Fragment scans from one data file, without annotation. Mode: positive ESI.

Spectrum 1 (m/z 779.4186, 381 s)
779.4186 [100]

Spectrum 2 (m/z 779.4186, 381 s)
779.4195 [100] 747.8247 [18] 551.2776 [22] 469.2085 [18] 342.6943 [17]
105.9941 [16] 95.0491 [18] 93.0706 [29] 81.0703 [24] 74.0822 [24]

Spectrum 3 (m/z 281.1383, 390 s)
281.1384 [100]

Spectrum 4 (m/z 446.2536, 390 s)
446.2538 [100]

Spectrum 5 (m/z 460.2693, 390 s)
460.2694 [100]

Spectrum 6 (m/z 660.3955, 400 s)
660.3954 [100]

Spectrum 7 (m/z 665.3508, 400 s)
665.3508 [100]

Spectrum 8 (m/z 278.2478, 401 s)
278.2478 [100]

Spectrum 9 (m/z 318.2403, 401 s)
318.2403 [100]

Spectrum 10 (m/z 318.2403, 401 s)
318.2403 [100] 292.1273 [3] 238.2087 [2] 228.2269 [2] 91.8927 [3]
74.1025 [2] 68.9056 [2] 67.9032 [2]

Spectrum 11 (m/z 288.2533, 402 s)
288.2533 [100]

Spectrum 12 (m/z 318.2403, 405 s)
318.2404 [100]

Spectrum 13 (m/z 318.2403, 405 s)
318.2403 [100] 88.0195 [1] 74.0982 [1] 68.0727 [1]

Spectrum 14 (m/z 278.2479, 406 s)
278.2479 [100]

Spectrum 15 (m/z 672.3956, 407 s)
672.3957 [100]

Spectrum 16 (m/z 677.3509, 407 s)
677.3510 [100]

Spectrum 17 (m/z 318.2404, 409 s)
318.2404 [100]

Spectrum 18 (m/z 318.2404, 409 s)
318.2403 [100] 165.1191 [2] 74.0998 [2] 74.0961 [2] 60.9246 [2]

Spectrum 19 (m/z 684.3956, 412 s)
684.3954 [100]

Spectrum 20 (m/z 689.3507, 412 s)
689.3506 [100]

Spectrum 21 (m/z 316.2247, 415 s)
316.2247 [100]

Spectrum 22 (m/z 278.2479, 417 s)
278.2478 [100]

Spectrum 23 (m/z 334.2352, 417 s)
334.2352 [100]

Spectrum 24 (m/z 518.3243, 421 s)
518.3243 [100]

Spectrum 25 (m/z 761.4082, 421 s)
761.4083 [100]

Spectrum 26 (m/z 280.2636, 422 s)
280.2636 [100]

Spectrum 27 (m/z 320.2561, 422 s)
320.2560 [100]

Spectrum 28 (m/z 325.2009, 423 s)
325.2009 [100]

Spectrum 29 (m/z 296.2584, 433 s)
296.2585 [100]

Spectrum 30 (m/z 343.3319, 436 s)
343.3319 [100]

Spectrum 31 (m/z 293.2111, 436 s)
293.2112 [100]

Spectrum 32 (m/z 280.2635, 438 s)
280.2635 [100]

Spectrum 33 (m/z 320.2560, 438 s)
320.2560 [100]

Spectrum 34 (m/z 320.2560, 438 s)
320.2560 [100] 74.0957 [1]

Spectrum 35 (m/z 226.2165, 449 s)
226.2165 [100]

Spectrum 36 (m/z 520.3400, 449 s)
520.3401 [100]

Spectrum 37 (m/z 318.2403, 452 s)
318.2403 [100]

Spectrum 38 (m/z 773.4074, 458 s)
773.4075 [100]

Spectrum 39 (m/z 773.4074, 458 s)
773.4015 [100] 636.4050 [77] 629.5290 [75] 592.4242 [81] 430.7711 [80]
277.1403 [70] 253.1347 [81] 93.0702 [99] 74.0968 [71] 74.0900 [74]

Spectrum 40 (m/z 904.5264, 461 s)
904.5265 [100]

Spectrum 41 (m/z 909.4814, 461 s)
909.4814 [100]

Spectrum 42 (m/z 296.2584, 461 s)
296.2584 [100]

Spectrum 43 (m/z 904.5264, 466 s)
904.5265 [100]

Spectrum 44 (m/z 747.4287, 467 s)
747.4289 [100]

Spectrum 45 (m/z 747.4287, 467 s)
747.4252 [100] 375.9505 [39] 268.1726 [31] 223.2030 [34] 174.0333 [35]
108.1426 [33] 85.0285 [31] 84.8754 [33]

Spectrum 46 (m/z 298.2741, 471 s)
298.2740 [100]

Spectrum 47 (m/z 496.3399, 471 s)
496.3400 [100]

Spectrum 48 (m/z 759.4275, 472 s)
759.4286 [100]

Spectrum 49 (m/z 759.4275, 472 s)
759.4290 [100] 535.2899 [22] 465.2065 [27] 369.4344 [13] 93.0702 [16]
74.0906 [14]

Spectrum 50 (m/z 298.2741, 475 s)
298.2741 [100]

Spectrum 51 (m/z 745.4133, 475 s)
745.4133 [100]

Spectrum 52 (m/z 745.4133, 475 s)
745.4152 [100] 616.9459 [17] 547.6452 [19] 476.7909 [18] 467.9723 [16]
453.2085 [28] 81.0705 [22] 72.9233 [16] 72.9197 [33] 67.0551 [21]

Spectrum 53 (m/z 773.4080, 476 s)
773.4080 [100]

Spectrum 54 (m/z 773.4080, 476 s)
773.4009 [100] 402.2511 [42] 393.2084 [44] 312.9432 [42] 79.8810 [41]

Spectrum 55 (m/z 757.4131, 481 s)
757.4133 [100]

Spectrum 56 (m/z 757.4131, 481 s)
757.4171 [100] 533.2737 [19] 529.7509 [20] 465.2095 [44] 184.0737 [29]
105.0700 [29] 85.0289 [21] 79.0550 [20] 72.9189 [32] 67.0550 [18]

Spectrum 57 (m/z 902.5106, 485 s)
902.5107 [100]

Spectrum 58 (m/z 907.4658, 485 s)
907.4661 [100]

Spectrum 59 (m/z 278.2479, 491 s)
278.2478 [100]

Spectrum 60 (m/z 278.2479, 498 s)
278.2479 [100]
